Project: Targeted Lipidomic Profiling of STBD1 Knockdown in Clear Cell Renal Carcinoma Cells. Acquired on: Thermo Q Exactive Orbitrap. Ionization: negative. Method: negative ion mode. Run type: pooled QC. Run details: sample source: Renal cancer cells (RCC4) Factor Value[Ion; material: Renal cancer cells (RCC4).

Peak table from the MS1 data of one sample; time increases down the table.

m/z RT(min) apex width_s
355.1587 2.40 1.7e4 33
611.3746 2.40 1.5e4 7
678.4000 2.47 1.6e4 14
513.2899 2.48 2.7e4 11
328.2323 2.48 1.9e4 10
271.2283 2.50 1.8e5 11
508.3418 2.50 2.6e4 9
339.2333 2.50 1.7e4 14
636.3506 2.53 4.9e4 11
450.2999 2.53 3.1e4 11
704.3380 2.53 2.8e4 9
772.3259 2.53 1.5e4 13
660.0008 2.55 3.3e4 8
506.3260 2.55 2.4e4 9
680.0583 2.55 1.9e4 9
651.1052 2.55 1.7e4 11
670.0295 2.58 4.4e4 9
409.2733 2.58 2.5e4 8
663.9959 2.58 1.4e4 6
427.1587 2.60 7.1e4 8
472.1565 2.60 4.2e4 8
523.3492 2.60 3.3e4 8
456.1617 2.60 2.7e4 8
419.3022 2.60 2.7e4 9
327.2336 2.60 1.7e4 7
248.9622 2.63 5.4e4 11
548.2980 2.63 4.0e4 8
594.3789 2.63 3.4e4 11
616.2857 2.63 2.1e4 8
356.1303 2.66 1.1e5 7
297.2440 2.66 8.8e4 13
328.1355 2.66 7.2e4 8
372.1252 2.66 6.3e4 10
346.1014 2.66 4.0e4 7
428.1877 2.66 3.8e4 13
464.1640 2.66 2.5e4 9
474.1931 2.66 2.4e4 8
325.1331 2.66 1.6e4 7
348.0986 2.66 1.5e4 7
534.3212 2.71 2.6e4 9
